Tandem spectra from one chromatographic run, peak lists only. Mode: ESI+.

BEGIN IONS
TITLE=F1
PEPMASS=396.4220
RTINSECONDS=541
396.4188 100
340.3524 31
284.2892 22
131.1607 17
134.9950 17
177.1506 16
100.1377 16
184.0997 16
340.3116 16
352.2070 15
294.1931 15
217.1655 14
130.1552 14
218.1727 14
272.1464 14
313.2049 13
376.3056 13
130.0712 13
END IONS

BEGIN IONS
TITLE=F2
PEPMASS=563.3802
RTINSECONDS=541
563.3752 100
561.4044 36
402.2508 25
317.3219 24
447.3796 24
503.4314 22
560.3868 22
374.1890 22
484.9292 22
173.1234 21
523.4224 21
266.2520 21
156.1465 20
560.3426 20
332.3147 20
258.1788 19
387.8677 19
415.6816 19
END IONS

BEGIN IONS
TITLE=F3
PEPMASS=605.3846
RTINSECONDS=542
537.3889 100
538.3952 52
539.3967 15
603.3880 15
565.4306 13
564.4144 12
603.4200 10
194.9989 9
462.3674 8
94.0644 8
211.0006 8
474.0251 8
538.1962 8
159.1125 8
497.3762 8
397.2605 7
97.0351 7
380.8712 7
END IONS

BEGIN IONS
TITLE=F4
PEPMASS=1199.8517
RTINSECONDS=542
537.3930 100
538.3951 42
539.3923 12
685.4299 11
540.3945 5
687.4404 4
END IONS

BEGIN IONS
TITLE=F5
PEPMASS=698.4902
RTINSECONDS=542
698.4854 100
645.3741 17
511.2693 16
369.2656 11
456.2975 11
695.6266 11
115.1192 11
271.2471 11
149.0950 11
511.4339 11
113.1367 10
307.1198 10
118.0937 10
271.1324 10
551.7164 10
142.1615 9
227.1411 9
646.3646 9
END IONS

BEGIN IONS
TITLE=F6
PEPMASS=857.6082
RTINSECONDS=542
755.4939 100
756.5040 57
857.6158 47
757.5017 44
727.5057 41
758.5101 29
757.5631 25
243.1275 23
448.8287 23
728.4943 23
813.5580 23
836.5769 22
447.9057 22
701.4568 19
812.5544 19
299.0914 18
127.1145 18
797.5635 18
END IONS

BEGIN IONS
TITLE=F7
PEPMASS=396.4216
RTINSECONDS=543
396.4196 100
340.3532 33
79.0907 27
143.0885 26
297.1978 25
302.7857 25
225.1418 24
239.1256 24
378.2190 23
130.1598 22
191.1520 22
204.1763 22
274.2382 22
297.1155 22
131.1652 21
281.2168 21
341.3607 21
180.0764 21
END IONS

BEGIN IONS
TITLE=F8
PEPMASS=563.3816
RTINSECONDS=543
563.3751 100
561.3945 25
524.3948 17
122.0959 16
394.1684 16
414.3110 15
561.4555 15
273.7836 14
321.2657 13
503.3820 13
119.0842 13
335.1725 13
489.3613 13
561.4463 13
164.9264 12
365.1275 12
525.4184 12
363.1678 12
END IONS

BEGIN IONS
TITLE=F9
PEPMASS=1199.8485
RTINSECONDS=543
537.3920 100
538.3950 39
539.3956 15
685.4297 11
686.4349 7
END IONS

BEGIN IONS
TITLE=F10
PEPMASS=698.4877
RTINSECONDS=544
698.4810 100
645.3589 20
538.3990 9
327.2903 8
466.8028 8
94.0489 8
205.1496 8
155.0713 8
646.3877 8
596.3943 7
259.1901 7
117.1008 7
473.1887 7
337.2743 6
353.2233 6
433.2923 6
311.2843 6
537.3886 6
END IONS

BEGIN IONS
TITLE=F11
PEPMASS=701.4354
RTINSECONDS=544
698.4857 100
698.9831 86
699.4814 47
645.3564 23
701.4326 20
228.1379 13
646.3681 10
646.3752 9
698.6364 9
175.8468 7
455.7744 6
299.0636 6
312.2190 6
699.0720 6
697.1772 5
697.4663 5
495.2829 5
589.2932 5
END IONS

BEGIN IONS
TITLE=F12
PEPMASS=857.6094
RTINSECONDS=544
755.5004 100
756.5012 72
757.5118 34
727.5032 19
223.2076 16
232.1082 16
274.1326 16
728.4847 16
674.5356 15
854.5787 15
813.5641 15
55.0290 14
135.1197 14
54.9877 14
150.1348 14
104.9094 13
755.4167 13
143.0133 13
END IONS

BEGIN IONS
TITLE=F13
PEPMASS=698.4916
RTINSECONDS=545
645.3715 100
537.3793 64
115.1128 56
538.3856 56
651.0590 47
612.5621 45
646.3606 44
689.9864 43
454.1106 42
228.1451 39
185.1109 37
538.4225 36
678.5119 36
664.9199 36
673.7920 34
91.9873 34
589.3011 34
234.9644 33
END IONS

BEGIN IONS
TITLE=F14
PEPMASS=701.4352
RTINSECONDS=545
698.9840 100
698.4839 92
699.4863 37
645.3583 19
701.4304 17
646.3470 9
698.0239 9
696.7523 7
226.9424 7
169.1165 7
610.9180 6
647.3671 6
153.0950 6
397.4193 6
184.0807 6
244.9032 6
553.4241 6
561.2992 6
END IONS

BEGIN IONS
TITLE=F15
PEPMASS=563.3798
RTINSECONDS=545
563.3783 100
523.3721 31
561.3862 29
529.3767 22
282.2725 21
384.2853 21
122.0981 20
509.3701 19
299.2670 18
520.4257 18
519.5090 17
543.4496 17
369.2847 17
479.2567 17
523.4039 16
145.1505 16
281.1534 16
480.3859 16
END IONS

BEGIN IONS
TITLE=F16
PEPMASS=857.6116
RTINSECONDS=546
755.4914 100
756.5043 57
340.9580 36
757.5079 32
814.5817 22
243.1372 20
592.4207 19
232.1084 19
113.1058 19
857.6169 19
145.0138 18
207.1071 18
855.2452 18
175.0771 17
407.2438 17
537.4033 17
552.3056 17
701.4885 16
END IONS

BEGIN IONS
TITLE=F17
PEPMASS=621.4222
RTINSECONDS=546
240.9571 100
242.9567 60
579.3345 57
621.4178 53
577.3384 42
578.3338 26
409.1435 24
170.9339 20
411.1453 19
580.3367 17
410.1495 16
331.1094 15
224.9476 14
244.9443 11
222.9496 11
168.9366 11
186.9507 10
198.9374 10
END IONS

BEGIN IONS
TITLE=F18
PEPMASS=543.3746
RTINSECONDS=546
540.3895 100
329.1078 97
220.9820 74
180.9400 67
252.9636 57
144.9250 56
541.4589 46
509.1524 39
332.1093 37
182.9407 36
143.0099 35
263.0527 35
202.9631 33
110.1053 33
219.0028 33
331.1073 32
63.8939 31
235.0099 31
END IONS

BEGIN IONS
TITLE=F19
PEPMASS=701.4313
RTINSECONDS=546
698.9877 100
699.4937 75
698.4828 74
537.3880 13
645.3657 13
228.1488 8
649.4294 7
646.3674 7
591.3405 7
511.7848 6
442.2328 6
647.3754 6
151.0773 6
699.7795 6
129.9871 5
267.1878 5
589.3143 5
122.0321 5
END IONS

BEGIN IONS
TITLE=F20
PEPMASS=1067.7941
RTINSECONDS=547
553.3909 100
313.1785 72
537.3913 41
554.3839 35
314.1857 24
263.1945 16
555.3793 16
551.4129 15
538.3848 12
539.3871 10
251.0931 10
556.3445 10
216.9321 8
538.4440 8
550.9122 8
156.0494 8
245.7291 7
279.8132 7
END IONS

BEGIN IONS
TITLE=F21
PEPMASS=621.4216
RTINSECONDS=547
242.9559 100
240.9574 99
409.1424 76
579.3245 67
578.3328 33
577.3317 26
580.3274 26
222.9475 25
241.9576 25
411.1530 23
168.9378 18
410.1514 17
186.9488 17
109.0781 15
455.1885 13
619.4416 13
243.9579 12
170.9342 11
END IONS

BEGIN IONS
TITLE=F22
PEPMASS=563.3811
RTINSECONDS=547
561.3933 100
561.3777 90
443.1457 85
95.0941 76
549.3391 71
380.9525 68
207.0956 66
173.1415 65
521.3869 65
522.4114 56
524.3983 56
492.2800 54
105.0664 52
273.1613 52
356.1958 52
281.2900 51
300.1661 51
396.2493 51
END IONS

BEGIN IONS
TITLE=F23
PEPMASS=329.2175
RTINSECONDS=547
162.9337 100
116.9301 80
180.9459 62
134.9414 60
164.9348 56
216.9850 51
164.9524 46
136.9409 46
164.9486 37
240.2162 33
148.9268 32
202.9689 31
230.9985 31
86.9926 30
182.9420 29
162.9895 29
118.1498 28
168.9766 28
END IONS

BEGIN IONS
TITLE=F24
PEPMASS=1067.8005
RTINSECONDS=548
553.3848 100
313.1791 71
554.3880 33
537.3876 30
314.1822 24
538.4008 16
555.3800 10
263.1982 8
556.3803 7
333.1022 7
264.1967 7
123.1184 7
513.6010 6
551.3837 6
574.3203 6
698.5024 6
115.9535 6
435.8565 6
END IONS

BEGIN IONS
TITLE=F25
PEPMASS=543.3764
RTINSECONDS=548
540.4025 100
541.4081 82
218.9852 59
231.0048 58
245.0138 57
180.9425 54
234.9583 53
162.9341 51
541.4426 50
329.1106 49
220.0020 49
541.3808 48
216.9768 45
334.1247 45
293.0844 44
541.5288 43
437.1622 42
302.0968 41
END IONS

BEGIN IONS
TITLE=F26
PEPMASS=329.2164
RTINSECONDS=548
180.9473 100
162.9328 67
134.9419 62
152.9521 58
146.9278 50
116.9292 45
144.9355 45
197.0497 40
205.9972 33
94.9156 32
208.9759 32
147.1040 31
173.9806 31
222.9951 31
232.9957 31
230.9960 31
140.9887 30
184.9357 30
END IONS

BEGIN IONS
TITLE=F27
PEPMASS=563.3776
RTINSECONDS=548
563.3794 100
561.3602 39
561.3982 34
198.1268 26
364.2607 26
125.1341 24
238.1969 24
326.1859 23
492.8455 23
191.0997 22
297.2080 22
521.4111 22
153.0875 21
159.1149 21
232.9975 21
370.4060 20
177.1637 20
165.1667 19
END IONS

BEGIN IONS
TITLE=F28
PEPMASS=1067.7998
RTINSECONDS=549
553.3885 100
313.1776 56
554.3908 30
537.3936 16
555.3898 14
314.1841 11
315.1768 8
263.1962 6
538.3920 5
551.4017 5
556.3832 4
END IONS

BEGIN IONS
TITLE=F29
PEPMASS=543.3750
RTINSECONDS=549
540.3953 100
218.9998 90
194.9253 62
222.9980 58
511.1477 54
220.9822 52
159.0297 49
329.1188 47
101.8699 44
149.1315 43
162.9352 43
331.1027 41
187.9734 41
251.0271 41
273.0531 41
164.9341 40
231.9750 38
208.1569 38
END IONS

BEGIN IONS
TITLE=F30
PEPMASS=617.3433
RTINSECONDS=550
240.9589 100
409.1501 38
577.3352 35
242.9556 22
579.3286 20
180.9416 19
578.3337 17
164.9302 15
411.1418 14
329.1042 12
168.9410 11
222.9420 11
233.0144 11
186.9519 11
220.9715 11
580.3405 9
188.9886 8
575.4295 8
END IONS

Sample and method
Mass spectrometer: maXis
Study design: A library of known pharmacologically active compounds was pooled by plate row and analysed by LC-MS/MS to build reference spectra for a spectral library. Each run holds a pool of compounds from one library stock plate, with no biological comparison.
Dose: 10 µM
Run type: standard
Extract: methanol
Data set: NIH Pharmacologically Active Library
